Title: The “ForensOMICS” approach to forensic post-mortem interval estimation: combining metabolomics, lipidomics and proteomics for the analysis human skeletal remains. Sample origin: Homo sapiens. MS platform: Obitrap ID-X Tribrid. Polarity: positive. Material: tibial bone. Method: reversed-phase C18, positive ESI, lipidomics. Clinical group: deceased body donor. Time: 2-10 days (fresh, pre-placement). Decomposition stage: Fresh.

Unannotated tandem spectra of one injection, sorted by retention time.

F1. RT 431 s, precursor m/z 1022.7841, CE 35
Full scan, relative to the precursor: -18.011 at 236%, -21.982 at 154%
107.085(0.61)
109.101(0.82)
119.085(0.83)
121.101(0.80)
135.117(0.57)
277.216(0.90)
493.390(1.00)
613.483(0.60)
615.499(0.96)
1022.778(0.94)

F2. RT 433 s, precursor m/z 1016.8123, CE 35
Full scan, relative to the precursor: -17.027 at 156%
105.070(0.71)
109.101(0.72)
121.101(0.65)
339.288(0.54)
516.667(0.48)
575.504(1.00)
599.505(0.67)
601.517(0.77)
625.583(0.44)
969.367(0.49)

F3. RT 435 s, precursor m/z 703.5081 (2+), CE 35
133.086(0.72)
173.457(0.54)
173.467(0.11)
177.112(0.25)
184.073(1.00)
199.125(0.07)
221.138(0.13)
385.368(0.06)
686.512(0.07)
960.600(0.07)

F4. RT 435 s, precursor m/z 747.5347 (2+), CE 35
133.086(1.00)
147.358(0.33)
147.376(0.15)
173.462(0.67)
177.112(0.54)
199.125(0.19)
221.138(0.52)
385.368(0.19)
1257.904(0.16)
1301.921(0.16)

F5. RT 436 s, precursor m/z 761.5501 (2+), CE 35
133.086(0.28)
173.459(1.00)
177.112(0.08)
184.073(0.52)
467.376(0.09)
491.337(0.11)
505.350(0.11)
548.335(0.12)
593.104(0.09)
1403.918(0.10)

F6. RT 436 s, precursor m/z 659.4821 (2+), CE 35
133.086(0.93)
173.460(1.00)
177.112(0.59)
199.126(0.21)
221.138(0.22)
341.341(0.16)
642.486(0.12)
828.512(0.16)
872.545(0.18)
1080.794(0.15)

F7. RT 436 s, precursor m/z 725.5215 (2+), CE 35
133.086(1.00)
147.356(0.21)
147.365(0.15)
173.455(0.25)
173.464(0.27)
177.112(0.52)
199.125(0.14)
221.139(0.21)
341.342(0.15)
960.595(0.14)

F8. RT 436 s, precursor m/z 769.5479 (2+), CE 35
133.086(1.00)
173.455(0.28)
173.465(0.22)
177.112(0.39)
184.073(0.31)
199.125(0.12)
221.138(0.21)
341.342(0.14)
385.369(0.15)
769.547(0.13)

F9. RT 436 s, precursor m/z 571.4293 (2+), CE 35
133.086(0.84)
173.460(1.00)
177.112(0.37)
199.125(0.10)
221.138(0.24)
243.152(0.09)
372.231(0.12)
428.261(0.09)
554.435(0.10)
562.915(0.09)

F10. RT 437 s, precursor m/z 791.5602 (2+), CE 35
133.086(1.00)
147.348(0.17)
147.359(0.37)
173.456(0.46)
173.465(0.26)
177.112(0.65)
199.125(0.21)
221.138(0.33)
341.342(0.23)
385.369(0.25)

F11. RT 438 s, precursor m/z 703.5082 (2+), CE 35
133.086(1.00)
173.454(0.31)
173.464(0.46)
177.112(0.50)
184.073(0.53)
221.139(0.21)
309.191(0.11)
341.342(0.16)
385.369(0.10)
1036.773(0.10)

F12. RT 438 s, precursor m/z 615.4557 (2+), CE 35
117.091(0.10)
133.086(1.00)
173.453(0.15)
173.463(0.48)
177.112(0.50)
199.125(0.15)
221.139(0.26)
353.218(0.09)
598.462(0.10)
679.412(0.12)

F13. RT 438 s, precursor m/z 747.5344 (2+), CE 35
133.086(0.95)
173.460(1.00)
177.112(0.54)
184.074(0.11)
221.139(0.33)
309.191(0.13)
341.342(0.12)
1081.804(0.14)
1136.701(0.10)
1212.869(0.10)

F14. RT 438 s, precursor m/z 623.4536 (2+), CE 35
117.091(0.11)
133.086(1.00)
173.461(0.68)
177.112(0.55)
199.125(0.08)
221.138(0.27)
313.310(0.17)
615.441(0.08)
1009.747(0.11)
1052.764(0.09)

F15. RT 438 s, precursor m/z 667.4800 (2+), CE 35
131.070(0.09)
133.086(1.00)
173.460(0.73)
175.096(0.07)
177.112(0.42)
199.125(0.15)
221.138(0.30)
265.165(0.08)
309.191(0.09)
313.310(0.18)

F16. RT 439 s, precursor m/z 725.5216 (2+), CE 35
133.086(1.00)
134.089(0.17)
147.358(0.14)
173.463(0.23)
177.112(0.54)
199.125(0.13)
221.138(0.22)
341.342(0.14)
718.008(0.10)
1125.830(0.10)

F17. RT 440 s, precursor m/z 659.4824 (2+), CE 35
117.091(0.17)
133.086(1.00)
147.358(0.24)
173.457(0.40)
177.112(0.52)
199.125(0.11)
221.139(0.29)
265.164(0.15)
341.342(0.18)
524.828(0.12)

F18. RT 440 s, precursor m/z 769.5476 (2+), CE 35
133.086(0.66)
173.457(1.00)
177.112(0.39)
184.073(1.00)
221.138(0.16)
385.368(0.11)
601.273(0.08)
769.540(0.13)
873.552(0.07)
1197.405(0.09)

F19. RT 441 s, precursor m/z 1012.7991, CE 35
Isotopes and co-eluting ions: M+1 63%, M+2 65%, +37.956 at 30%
109.101(0.65)
111.092(0.66)
119.085(0.52)
121.101(1.00)
125.096(0.57)
467.374(0.59)
545.097(0.55)
575.505(1.00)
591.498(0.50)
612.436(0.50)

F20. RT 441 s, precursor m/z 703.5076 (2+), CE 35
133.086(0.97)
134.089(0.13)
173.459(1.00)
177.112(0.39)
184.073(0.22)
221.138(0.41)
341.341(0.17)
353.217(0.14)
686.512(0.14)
916.566(0.15)

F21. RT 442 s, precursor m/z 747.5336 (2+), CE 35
133.086(0.61)
173.460(1.00)
177.112(0.32)
199.126(0.09)
221.138(0.19)
221.640(0.07)
341.343(0.10)
385.368(0.15)
747.544(0.07)
1466.253(0.07)

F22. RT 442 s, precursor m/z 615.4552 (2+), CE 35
133.086(1.00)
173.455(0.42)
173.464(0.49)
177.112(0.44)
199.124(0.13)
221.138(0.30)
341.342(0.14)
415.254(0.12)
598.461(0.20)
784.488(0.12)

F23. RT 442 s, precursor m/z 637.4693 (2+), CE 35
117.091(0.18)
133.086(1.00)
173.458(0.94)
177.112(0.55)
199.125(0.20)
221.138(0.25)
341.342(0.20)
619.529(0.15)
629.458(0.14)
696.438(0.12)

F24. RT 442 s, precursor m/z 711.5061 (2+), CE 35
133.086(1.00)
173.459(0.89)
177.112(0.40)
221.138(0.23)
243.152(0.15)
265.164(0.14)
313.311(0.13)
357.338(0.16)
711.506(0.14)
1229.876(0.14)

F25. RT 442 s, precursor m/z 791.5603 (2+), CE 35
133.086(1.00)
173.461(0.95)
177.112(0.40)
221.138(0.25)
353.217(0.11)
605.549(0.20)
606.554(0.41)
607.557(0.11)
783.547(0.13)
1301.931(0.11)

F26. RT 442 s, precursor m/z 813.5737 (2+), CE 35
147.353(0.40)
147.363(0.50)
147.372(0.33)
173.457(1.00)
177.112(0.96)
199.126(0.33)
221.138(0.52)
341.340(0.34)
353.217(0.35)
813.569(0.47)

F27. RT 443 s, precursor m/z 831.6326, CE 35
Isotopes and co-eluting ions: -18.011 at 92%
184.073(0.05)
264.878(0.03)
529.352(0.04)
533.383(0.03)
547.362(0.04)
643.529(0.06)
701.494(0.04)
785.593(0.04)
813.624(0.05)
831.630(1.00)

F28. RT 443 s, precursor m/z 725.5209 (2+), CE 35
133.086(1.00)
173.457(0.62)
173.466(0.18)
177.112(0.38)
221.138(0.28)
341.342(0.16)
385.368(0.18)
717.507(0.14)
1124.821(0.11)
1213.893(0.11)

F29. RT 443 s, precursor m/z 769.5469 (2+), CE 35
133.086(0.94)
147.350(0.15)
147.360(0.23)
173.462(0.43)
177.112(0.55)
184.073(1.00)
221.139(0.22)
341.342(0.14)
385.369(0.15)
769.548(0.22)

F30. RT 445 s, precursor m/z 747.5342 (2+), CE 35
133.086(1.00)
173.455(0.57)
173.465(0.45)
177.112(0.52)
199.125(0.11)
221.138(0.22)
309.192(0.10)
341.342(0.10)
739.017(0.11)
739.519(0.19)
